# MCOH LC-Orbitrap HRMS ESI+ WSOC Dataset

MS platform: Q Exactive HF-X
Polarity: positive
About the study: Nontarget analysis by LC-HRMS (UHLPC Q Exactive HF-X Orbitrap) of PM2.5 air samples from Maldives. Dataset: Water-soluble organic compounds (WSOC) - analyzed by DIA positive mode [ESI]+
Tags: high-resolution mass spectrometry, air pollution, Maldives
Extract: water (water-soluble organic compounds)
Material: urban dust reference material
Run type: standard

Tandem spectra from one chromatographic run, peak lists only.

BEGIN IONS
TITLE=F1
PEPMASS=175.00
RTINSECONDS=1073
163.0388 43
158.0963 25
149.0232 67
138.9926 14
135.0439 24
133.0282 15
128.0620 15
121.0647 20
121.0395 23
121.0283 36
119.0854 21
115.0541 33
113.0344 17
109.1011 52
107.0866 21
105.0710 23
105.0458 38
103.0565 22
95.0897 29
95.0534 44
93.0740 47
91.0593 63
89.0445 20
83.0930 20
81.0772 37
79.0589 38
77.0408 18
69.0699 20
67.0543 100
65.0387 78
63.0230 38
55.0545 33
53.0389 38
53.0025 12
51.0232 38
50.0154 16
END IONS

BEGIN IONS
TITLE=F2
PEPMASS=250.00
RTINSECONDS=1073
245.0963 10
244.0925 98
228.2320 23
226.0819 7
201.0701 5
200.0663 65
183.0595 4
182.0559 49
156.0402 8
155.1065 4
154.1225 6
149.0232 7
121.0647 6
119.0855 4
115.0541 5
114.0378 4
113.0344 100
109.1011 20
105.0459 4
102.0936 4
95.0898 9
95.0534 5
93.0741 6
91.0593 11
88.0816 7
81.0772 8
79.0589 7
77.0408 5
71.0855 6
70.0287 32
69.9924 81
69.0699 4
67.0543 15
65.0387 6
57.0701 9
55.0545 7
END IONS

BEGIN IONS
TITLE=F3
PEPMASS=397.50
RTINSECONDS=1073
375.2506 14
315.1798 30
271.1537 50
244.0926 9
227.1275 38
209.1171 14
183.1015 21
177.1120 12
165.0909 55
155.1065 17
133.0858 48
128.0619 9
121.0647 48
119.0855 17
117.0698 9
109.1011 31
107.0867 12
107.0503 10
105.0710 24
103.0565 10
95.0897 22
95.0534 14
93.0741 22
91.0593 50
89.0657 67
85.1079 34
81.0772 28
79.0590 25
77.0408 25
71.0855 63
69.0699 16
67.0543 33
59.0606 100
57.0701 50
55.0545 27
53.0389 11
END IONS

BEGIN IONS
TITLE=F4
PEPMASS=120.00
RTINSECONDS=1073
118.0862 9
109.1011 7
105.0710 8
105.0458 32
103.0565 18
100.0790 19
98.9874 100
96.0487 6
95.0534 37
94.0455 7
93.0740 13
92.0627 5
91.0593 56
81.0772 25
79.0589 26
77.0408 11
74.0150 5
69.0699 13
69.0335 5
67.0543 70
66.0465 7
65.0387 42
65.0023 6
62.9632 8
62.9292 5
60.0446 7
59.0731 12
59.0493 36
58.0653 16
58.0290 7
55.0545 32
55.0181 6
53.0389 30
53.0025 10
51.0232 20
50.0154 24
END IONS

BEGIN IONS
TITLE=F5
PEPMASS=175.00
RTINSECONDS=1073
163.0388 48
158.0963 29
149.0232 78
138.9926 28
135.0439 26
133.0282 18
128.0619 20
121.0647 19
121.0395 23
121.0283 40
119.0855 23
115.0541 38
113.0344 20
109.1011 55
107.0866 24
105.0710 29
105.0458 37
103.0565 20
95.0897 33
95.0533 46
93.0740 50
91.0593 67
89.0446 25
83.0929 20
81.0772 39
79.0589 45
77.0408 20
69.0699 20
67.0543 100
65.0387 83
63.0230 43
62.9292 30
55.0545 35
53.0389 36
51.0232 37
50.0154 19
END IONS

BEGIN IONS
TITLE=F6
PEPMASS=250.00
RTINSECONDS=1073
245.0961 9
244.0924 91
228.2319 16
226.0819 7
201.0700 4
200.0663 63
183.0595 4
182.0558 49
156.0401 8
155.1063 4
154.1225 4
149.0232 6
121.0646 6
119.0854 4
115.0541 5
114.0378 4
113.0344 100
109.1011 18
95.0897 8
95.0533 4
93.0740 5
91.0593 8
88.0816 5
83.0930 3
81.0771 7
79.0589 6
77.0408 5
71.0855 5
70.0287 29
69.9923 71
69.0699 4
67.0543 12
65.0386 6
57.0701 8
55.0545 7
53.0389 4
END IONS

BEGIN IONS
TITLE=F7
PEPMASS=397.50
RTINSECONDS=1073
375.2505 15
315.1797 35
271.1537 57
244.0927 13
227.1276 38
209.1171 14
183.1016 22
177.1121 12
165.0909 62
155.1065 20
133.0858 54
128.0619 11
123.1168 11
121.1011 10
121.0647 49
119.0855 20
117.0698 11
109.1011 36
107.0866 15
105.0710 31
95.0898 27
95.0534 16
93.0741 27
91.0593 57
89.0657 68
85.1079 38
81.0772 31
79.0590 30
77.0408 25
71.0855 65
69.0699 18
67.0543 36
59.0606 100
57.0701 50
55.0545 31
53.0389 12
END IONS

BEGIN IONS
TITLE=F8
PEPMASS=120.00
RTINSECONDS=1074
118.0861 10
109.1011 5
105.0710 8
105.0459 28
103.0565 16
100.0790 16
98.9875 100
96.0487 6
95.0898 5
95.0534 33
94.0455 7
93.0740 13
92.0627 5
91.0593 56
81.0772 25
79.0590 26
77.0408 10
69.0699 13
67.0543 65
66.0465 6
65.0387 43
65.0023 5
63.0230 5
62.9631 8
62.9292 6
60.0446 6
59.0732 12
59.0493 42
58.0653 17
58.0289 8
55.0545 30
55.0181 7
53.0389 29
53.0025 10
51.0233 16
50.0154 21
END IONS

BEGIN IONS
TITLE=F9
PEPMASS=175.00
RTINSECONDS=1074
163.0388 52
160.0756 19
158.0963 32
149.0232 86
138.9926 31
135.0439 29
133.0282 21
128.0619 21
121.0395 28
121.0283 47
119.0855 23
115.0541 42
113.0345 26
109.1011 50
107.0867 26
105.0710 29
105.0459 42
103.0565 21
95.0897 37
95.0534 52
93.0740 47
91.0593 71
89.0445 31
83.0929 22
81.0772 44
79.0589 51
77.0408 19
69.0699 23
67.0543 98
65.0387 100
63.0230 49
62.9292 28
55.0545 37
53.0389 41
51.0232 45
50.0154 21
END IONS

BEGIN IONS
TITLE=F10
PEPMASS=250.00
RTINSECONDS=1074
245.0962 9
244.0925 90
228.2320 13
226.0820 7
201.0702 5
200.0663 63
183.0595 4
182.0559 50
156.0401 9
154.1225 4
149.0232 7
128.0619 4
121.0647 4
119.0855 4
115.0541 5
114.0378 5
113.0344 100
109.1011 18
95.0898 7
95.0534 5
93.0740 5
91.0593 9
88.0816 4
83.0929 3
81.0772 7
79.0589 6
77.0408 5
71.0855 5
70.0287 33
69.9923 83
69.0699 4
67.0543 12
65.0387 6
57.0701 7
55.0545 7
53.0388 4
END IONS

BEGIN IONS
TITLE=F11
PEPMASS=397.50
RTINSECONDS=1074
375.2505 9
315.1797 24
271.1537 36
244.0927 10
227.1275 24
209.1171 13
183.1015 15
177.1121 10
165.0909 42
155.1065 14
133.0858 40
121.0647 34
119.0855 16
117.0698 9
113.0345 9
109.1011 30
107.0867 13
107.0503 9
105.0710 25
103.0565 9
95.0898 24
95.0534 11
93.0741 23
91.0593 45
89.0657 51
85.1079 29
81.0772 28
79.0590 26
77.0408 19
71.0855 49
69.0699 16
67.0543 32
59.0606 100
57.0701 45
55.0545 27
53.0389 10
END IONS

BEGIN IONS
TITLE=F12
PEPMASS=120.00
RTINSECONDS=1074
118.0862 9
110.0600 5
109.1012 5
105.0710 8
105.0459 25
103.0565 12
100.0790 17
98.9875 100
96.0486 7
95.0897 4
95.0534 27
94.0455 6
93.0741 12
91.0593 48
81.0772 21
80.9809 5
79.0590 27
77.0409 9
69.0699 15
69.0335 4
67.0543 58
66.0465 5
65.0387 40
65.0023 5
62.9632 9
60.0446 9
59.0732 12
59.0493 48
58.0653 15
58.0290 9
55.0545 29
55.0181 5
53.0389 24
53.0025 11
51.0233 19
50.0154 21
END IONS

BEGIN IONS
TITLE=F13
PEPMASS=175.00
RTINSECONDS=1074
163.0388 57
160.0755 17
158.0963 33
149.0232 89
138.9926 28
135.0439 29
133.0282 18
128.0619 21
121.0395 28
121.0283 49
119.0855 24
115.0541 42
113.0344 22
109.1011 48
107.0867 26
105.0710 28
105.0459 37
103.0565 18
95.0898 34
95.0534 48
93.0740 45
91.0593 65
89.0446 29
83.0930 19
81.0772 44
79.0589 53
77.0408 19
69.0699 21
67.0543 91
65.0387 100
63.0230 50
62.9292 32
55.0545 34
53.0389 40
51.0232 43
50.0154 19
END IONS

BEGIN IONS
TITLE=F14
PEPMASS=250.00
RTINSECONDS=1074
245.0963 9
244.2055 4
244.0925 95
228.2320 8
226.0820 7
201.0703 4
200.0663 61
183.0596 3
182.0559 48
156.0401 8
154.1225 3
149.0232 7
128.0619 3
121.1011 3
121.0648 3
119.0855 3
115.0542 5
114.0378 5
113.0344 100
109.1011 15
95.0898 7
95.0533 3
93.0740 4
91.0593 8
81.0772 6
79.0589 5
77.0408 3
71.0855 4
70.0287 32
69.9924 79
69.0699 3
67.0543 11
65.0387 5
57.0701 6
55.0545 5
53.0389 3
END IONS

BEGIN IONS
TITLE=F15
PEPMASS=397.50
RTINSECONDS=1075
315.1797 22
271.1537 32
244.0925 11
227.1276 19
209.1172 10
183.1015 12
177.1121 10
165.0909 36
155.1065 13
133.0858 34
128.0620 10
121.1011 10
121.0647 31
119.0855 17
117.0698 10
113.0345 11
109.1012 29
107.0867 14
107.0503 10
105.0710 27
95.0898 27
95.0534 12
93.0741 24
91.0594 51
89.0657 47
85.1079 24
81.0772 31
79.0590 28
77.0409 18
71.0855 44
69.0699 16
67.0543 35
59.0606 100
57.0701 40
55.0545 28
53.0389 9
END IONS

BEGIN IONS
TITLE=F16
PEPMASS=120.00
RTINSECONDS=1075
118.0862 10
115.0541 4
110.0600 5
109.1011 4
105.0711 9
105.0459 23
103.0565 10
100.0790 20
98.9875 100
96.0487 7
95.0898 5
95.0534 25
94.0456 6
93.0741 10
91.0594 46
81.0772 19
80.9810 4
79.0590 23
77.0409 7
69.0699 14
69.0336 5
67.0543 50
65.0387 38
62.9632 9
62.9292 5
60.0446 7
59.0732 11
59.0494 39
58.0654 16
58.0290 9
55.0545 27
55.0181 5
53.0389 21
53.0025 9
51.0233 16
50.0155 18
END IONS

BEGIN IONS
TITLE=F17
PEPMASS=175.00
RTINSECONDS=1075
163.0388 55
158.0964 34
149.0233 84
138.9926 21
135.0439 29
133.0283 20
128.0620 19
121.1011 18
121.0395 26
121.0284 47
119.0855 22
115.0542 44
113.0345 25
109.1011 45
107.0867 28
105.0710 30
105.0459 36
95.0898 35
95.0534 45
93.0741 40
91.0593 64
89.0446 30
83.0930 21
81.0772 40
79.0590 50
77.0409 19
69.0699 23
67.0543 82
65.0387 100
63.0231 53
62.9292 28
55.0545 37
53.0389 39
53.0025 16
51.0233 42
50.0154 19
END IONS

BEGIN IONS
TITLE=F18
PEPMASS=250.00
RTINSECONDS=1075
245.0964 9
244.2058 8
244.0926 91
228.2321 6
226.0822 6
201.0703 5
200.0664 64
183.0596 3
182.0560 47
156.0402 9
149.0233 6
144.0809 3
128.0620 3
121.0648 3
119.0855 3
115.0542 5
114.0379 4
113.0345 100
109.1011 11
105.0711 3
95.0898 6
95.0534 3
93.0740 3
91.0594 9
81.0772 6
79.0590 5
77.0409 4
71.0855 3
70.0288 32
69.9924 77
69.0699 3
67.0543 9
65.0387 6
57.0701 5
55.0545 5
53.0389 3
END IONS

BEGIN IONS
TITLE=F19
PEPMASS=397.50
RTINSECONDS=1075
315.1797 19
271.1538 27
244.0928 12
227.1277 17
183.1016 12
165.0910 31
155.1065 12
133.0858 33
129.0698 10
128.0620 10
123.1168 10
121.1011 10
121.0648 29
119.0855 20
117.0698 10
113.0345 11
109.1012 29
107.0867 14
107.0503 11
105.0711 30
95.0898 28
95.0534 12
93.0741 23
91.0594 50
89.0657 45
85.1079 22
81.0772 32
79.0590 30
77.0409 17
71.0855 38
69.0699 19
67.0543 37
59.0606 100
57.0701 38
55.0545 30
53.0389 10
END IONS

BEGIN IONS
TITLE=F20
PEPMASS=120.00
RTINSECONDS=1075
118.0862 8
110.0600 4
105.0710 10
105.0459 17
103.0565 10
100.0790 15
98.9875 100
96.0487 7
95.0898 4
95.0534 20
94.0455 6
93.0740 9
91.0593 40
81.0772 17
80.9809 4
79.0590 21
77.0409 6
69.0699 13
69.0335 4
67.0543 42
66.0465 4
65.0387 35
63.0231 4
62.9632 9
62.9292 5
60.0446 7
59.0732 11
59.0494 41
58.0653 16
58.0289 8
55.0545 24
55.0181 4
53.0389 18
53.0025 8
51.0233 12
50.0154 14
END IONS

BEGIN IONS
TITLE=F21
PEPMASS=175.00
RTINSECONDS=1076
163.0388 53
160.0756 17
158.0963 33
149.0232 87
138.9926 31
135.0439 30
133.0283 21
128.0619 19
121.1011 19
121.0395 28
121.0283 45
119.0855 22
115.0541 41
113.0345 25
109.1011 42
107.0866 27
105.0710 28
105.0459 35
95.0897 34
95.0534 43
93.0740 42
91.0593 61
89.0445 27
83.0929 20
81.0772 41
79.0589 52
77.0408 17
69.0699 22
67.0543 74
65.0387 100
63.0230 48
62.9292 28
55.0545 32
53.0389 38
51.0232 38
50.0154 16
END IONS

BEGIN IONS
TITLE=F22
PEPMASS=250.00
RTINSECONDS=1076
245.2091 4
245.0962 10
244.2057 21
244.0925 96
228.2320 4
226.0819 7
201.0702 4
200.0663 63
183.0598 4
182.0559 50
172.1121 3
157.0887 3
156.0401 8
149.0233 8
144.0808 4
128.0620 4
119.0855 3
115.0541 5
114.0378 4
113.0344 100
109.1011 11
95.0898 6
93.0741 3
91.0593 8
83.0930 3
81.0772 6
79.0589 5
77.0408 4
71.0855 3
70.0287 29
69.9924 75
69.0699 3
67.0543 8
65.0387 4
57.0701 5
55.0545 5
END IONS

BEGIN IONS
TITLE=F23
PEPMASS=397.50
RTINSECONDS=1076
315.1797 14
271.1537 21
244.0927 12
227.1276 14
183.1015 10
165.0909 25
155.1065 10
133.0858 28
129.0698 9
123.1168 10
121.1011 10
121.0648 23
119.0855 17
117.0698 9
113.0345 11
109.1011 26
107.0867 14
107.0503 10
105.0710 28
95.0898 28
95.0534 12
93.0741 24
91.0594 49
89.0657 39
85.1079 20
81.0772 34
79.0590 29
77.0409 14
71.0855 33
69.0699 18
67.0543 35
65.0387 11
59.0606 100
57.0701 35
55.0545 31
53.0389 10
END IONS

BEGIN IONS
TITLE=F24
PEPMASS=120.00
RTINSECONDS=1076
118.0862 10
109.1011 3
105.0711 8
105.0459 15
103.0565 8
100.0790 17
98.9875 100
97.0316 4
96.0486 7
95.0898 5
95.0534 19
94.0456 4
93.0741 8
91.0593 37
81.0772 16
79.0590 19
77.0409 5
69.0699 11
69.0335 4
67.0543 37
66.0465 4
65.0387 35
63.0231 4
62.9632 8
62.9292 7
60.0446 7
59.0732 13
59.0494 33
58.0653 18
58.0290 7
55.0545 23
55.0181 4
53.0389 15
53.0025 7
51.0233 9
50.0154 12
END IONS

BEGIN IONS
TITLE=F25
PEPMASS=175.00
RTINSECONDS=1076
163.0388 52
158.0964 32
149.0233 81
138.9927 23
135.0439 28
133.0283 21
128.0620 20
121.1011 19
121.0395 28
121.0284 46
119.0855 22
115.0542 43
113.0345 24
109.1011 37
107.0867 23
105.0710 28
105.0459 33
95.0898 33
95.0534 42
93.0741 37
91.0593 60
89.0446 29
83.0930 18
81.0772 40
79.0590 52
77.0408 19
70.0288 17
69.0699 23
67.0543 66
65.0387 100
63.0231 54
62.9292 29
55.0545 29
53.0389 35
51.0233 41
50.0154 17
END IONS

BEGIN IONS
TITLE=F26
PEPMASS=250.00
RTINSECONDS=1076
245.2092 5
245.0963 10
244.2057 29
244.0925 95
228.2321 3
226.0820 7
201.0703 5
200.0663 66
183.0596 4
182.0559 49
172.1120 6
158.0967 3
157.0887 4
156.0402 9
149.0233 7
144.0807 5
128.0619 4
115.0541 5
114.0378 4
113.0344 100
109.1011 10
95.0898 6
93.0741 3
91.0593 7
81.0772 5
79.0590 5
77.0408 3
71.0855 3
70.0287 31
69.9924 77
69.0699 3
67.0543 7
65.0387 5
57.0701 4
55.0545 5
53.0389 3
END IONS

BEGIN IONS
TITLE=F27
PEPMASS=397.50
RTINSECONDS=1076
315.1796 9
271.1537 13
244.0926 10
227.1275 9
165.0909 19
133.0858 23
129.0697 9
128.0619 9
123.1167 8
121.1011 9
121.0647 16
119.0855 17
117.0698 9
113.0344 10
109.1011 25
107.0867 12
107.0503 10
105.0710 27
95.0898 25
95.0534 10
93.0740 20
91.0593 44
89.0657 33
85.1078 15
83.0930 8
81.0772 31
79.0590 29
77.0409 12
71.0855 27
69.0699 18
67.0543 33
65.0387 10
59.0606 100
57.0701 31
55.0545 29
53.0389 9
END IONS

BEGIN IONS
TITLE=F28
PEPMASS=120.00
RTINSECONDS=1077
118.0862 9
110.0600 4
107.0503 4
105.0711 8
105.0459 14
103.0565 7
100.0790 18
98.9875 100
96.0487 7
95.0898 5
95.0534 17
94.0455 4
93.0741 8
91.0594 31
81.0772 16
79.0590 20
77.0408 5
69.0699 14
69.0335 4
67.0543 36
65.0387 32
63.0231 4
62.9632 8
62.9292 4
60.0446 8
59.0732 11
59.0494 52
58.0654 16
58.0290 9
56.0497 4
55.0545 24
55.0181 4
53.0389 15
53.0025 9
51.0233 11
50.0155 12
END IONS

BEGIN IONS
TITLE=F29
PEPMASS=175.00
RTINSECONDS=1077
163.0388 57
160.0755 19
158.0963 34
149.0233 88
138.9926 31
135.0439 30
133.0283 22
131.0854 18
128.0619 21
121.1011 19
121.0395 32
121.0284 49
119.0855 21
115.0541 48
113.0345 25
109.1011 34
107.0867 28
105.0710 27
105.0459 35
95.0898 32
95.0534 41
93.0741 38
91.0593 58
89.0446 29
83.0930 19
81.0772 38
79.0590 56
77.0408 18
69.0699 22
67.0543 58
65.0387 100
63.0230 49
62.9292 21
55.0545 30
53.0389 34
51.0233 36
END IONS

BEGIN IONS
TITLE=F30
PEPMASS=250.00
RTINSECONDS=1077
245.2092 7
245.0963 10
244.2058 34
244.0926 96
226.0821 7
201.0702 5
200.0664 65
183.0598 3
182.0560 49
172.1121 6
158.0966 4
157.0887 4
156.0403 9
149.0233 7
144.0808 6
128.0620 4
115.0542 6
114.0379 5
113.0345 100
109.1012 9
95.0898 5
95.0534 3
91.0594 8
83.0930 3
81.0772 6
79.0590 5
77.0409 4
71.0856 3
70.0288 31
69.9924 78
69.0700 3
67.0543 7
65.0387 5
57.0701 4
55.0545 5
53.0389 3
END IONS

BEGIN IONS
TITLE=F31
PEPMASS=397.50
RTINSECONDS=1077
315.1794 9
271.1538 13
244.0927 12
227.1277 9
165.0910 17
133.0858 24
129.0698 9
128.0620 10
123.1168 9
121.1011 9
121.0648 16
119.0855 16
117.0698 9
115.0542 9
113.0345 10
109.1012 23
107.0867 14
107.0503 10
105.0711 26
95.0898 26
95.0534 10
93.0741 21
91.0594 45
89.0657 34
85.1079 14
83.0930 9
81.0772 32
79.0590 28
77.0409 12
71.0855 25
69.0699 18
67.0543 32
65.0387 10
59.0606 100
57.0701 29
55.0545 29
END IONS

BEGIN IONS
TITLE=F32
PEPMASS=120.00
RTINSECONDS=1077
118.0861 8
115.0541 4
110.0599 5
105.0710 8
105.0458 13
103.0564 7
100.0789 16
98.9874 100
97.0317 4
96.0486 6
95.0897 4
95.0533 14
93.0740 7
91.0593 29
81.0771 16
79.0589 18
77.0408 5
69.0699 13
69.0335 4
67.0543 30
65.0387 32
63.0230 4
62.9631 7
62.9292 4
60.0446 7
59.0731 12
59.0493 47
58.0653 16
58.0289 6
56.0497 4
55.0545 20
55.0181 4
53.0389 13
53.0025 8
51.0232 10
50.0154 12
END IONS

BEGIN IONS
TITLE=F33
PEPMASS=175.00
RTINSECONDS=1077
163.0387 57
160.0754 18
158.0962 35
149.0231 97
138.9925 34
135.0438 33
133.0282 20
131.0854 24
128.0619 21
121.1010 17
121.0394 30
121.0283 50
119.0854 21
115.0541 45
113.0344 25
109.1011 30
107.0866 30
105.0710 30
105.0458 32
95.0897 33
95.0533 42
93.0740 33
91.0593 55
89.0445 27
83.0929 19
81.0771 38
79.0589 58
77.0408 18
70.0287 17
69.0699 22
67.0543 52
65.0386 100
63.0230 48
55.0545 28
53.0388 32
51.0232 34
END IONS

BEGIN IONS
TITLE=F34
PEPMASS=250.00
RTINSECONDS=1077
245.2092 5
245.0962 9
244.2056 28
244.0925 96
226.0819 6
201.0702 5
200.0663 65
183.0597 4
182.0558 50
172.1119 6
158.0965 3
157.0885 4
156.0401 8
149.0232 7
144.0807 6
128.0618 4
115.0541 5
114.0378 4
113.0344 100
109.1011 7
105.0710 3
95.0897 5
95.0534 3
93.0740 3
91.0593 8
81.0772 5
79.0589 5
77.0408 4
70.0287 34
69.9923 84
69.0699 3
67.0543 6
65.0387 4
57.0701 4
55.0545 4
53.0389 3
END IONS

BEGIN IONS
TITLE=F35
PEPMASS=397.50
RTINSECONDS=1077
315.1795 8
271.1538 10
244.0926 11
165.0909 15
133.1009 8
133.0858 23
131.0854 8
128.0620 8
123.1168 8
121.1011 8
121.0647 13
119.0855 13
115.0542 8
113.0344 9
109.1011 21
107.0867 12
107.0503 10
105.0710 23
95.0898 24
95.0534 8
93.0741 19
91.0593 38
89.0657 31
85.1079 13
83.0930 9
81.0772 29
79.0590 27
77.0409 10
71.0855 23
69.0699 17
67.0543 29
65.0387 9
59.0606 100
57.0701 27
55.0545 26
53.0389 8
END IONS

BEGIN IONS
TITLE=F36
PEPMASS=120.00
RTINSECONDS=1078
118.0861 10
110.0599 5
105.0711 8
105.0458 12
103.0565 6
100.0790 17
98.9874 100
97.0316 4
96.0486 7
95.0898 4
95.0534 14
94.0455 4
93.0740 8
91.0593 29
81.0772 12
79.0590 18
74.0150 3
69.0699 11
69.0335 4
67.0543 28
65.0387 31
63.0230 3
62.9632 7
62.9292 6
60.0446 7
59.0732 12
59.0493 38
58.0653 17
58.0289 7
56.0497 4
55.0545 22
55.0181 5
53.0389 12
53.0025 7
51.0233 10
50.0154 9
END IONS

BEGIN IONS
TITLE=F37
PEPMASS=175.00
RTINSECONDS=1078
163.0387 52
158.0963 31
149.0232 85
140.9908 17
138.9926 40
135.0439 27
133.0282 21
131.0854 23
128.0619 23
121.0394 25
121.0283 44
119.0854 19
115.0541 46
113.0344 23
109.1011 26
107.0866 23
105.0710 26
105.0458 32
95.0897 28
95.0533 39
93.0740 32
91.0593 56
89.0445 29
83.0930 19
81.0772 33
79.0589 53
77.0408 18
69.0699 20
67.0543 45
65.0386 100
63.0230 52
62.9292 32
55.0545 28
53.0389 35
51.0232 37
50.0154 17
END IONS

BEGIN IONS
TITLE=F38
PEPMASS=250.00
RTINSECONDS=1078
245.2090 4
245.0963 9
244.2056 20
244.0925 98
226.0819 7
201.0701 5
200.0663 64
183.0595 4
182.0559 51
172.1121 4
158.0966 3
157.0886 3
156.0401 8
149.0232 6
144.0808 4
128.0619 4
115.0541 6
114.0378 4
113.0344 100
109.1011 6
105.0710 3
95.0898 5
95.0534 2
93.0740 2
91.0593 7
81.0771 5
79.0589 4
77.0408 3
70.0287 33
69.9923 76
69.0699 3
67.0543 5
65.0387 5
57.0701 3
55.0545 4
53.0389 2
END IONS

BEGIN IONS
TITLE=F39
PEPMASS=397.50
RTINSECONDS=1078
271.1538 12
244.0926 15
165.0909 15
133.1009 10
133.0858 29
129.0698 10
128.0620 11
123.1167 10
121.1011 10
121.0648 15
119.0855 19
117.0698 10
115.0541 10
113.0344 13
109.1011 23
107.0867 15
107.0503 12
105.0710 31
95.0898 29
95.0534 11
93.0741 25
91.0593 50
89.0657 38
85.1079 14
83.0930 10
81.0772 37
79.0590 35
77.0409 12
71.0855 26
69.0699 20
67.0543 37
65.0387 11
59.0606 100
57.0701 30
55.0545 30
53.0389 10
END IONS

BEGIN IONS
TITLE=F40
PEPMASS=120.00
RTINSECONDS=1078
118.0861 8
110.0600 4
105.0710 8
105.0458 11
103.0565 6
100.0790 21
98.9874 100
97.0316 4
96.0487 7
95.0898 4
95.0534 13
93.0741 7
91.0593 26
81.0772 12
79.0589 16
77.0408 3
71.0491 4
69.0699 10
69.0335 5
67.0543 25
65.0387 31
63.0230 4
62.9632 7
62.9292 4
60.0446 7
59.0731 11
59.0493 40
58.0653 16
58.0290 10
56.0497 5
55.0545 21
55.0181 3
53.0389 12
53.0025 8
51.0232 9
50.0154 11
END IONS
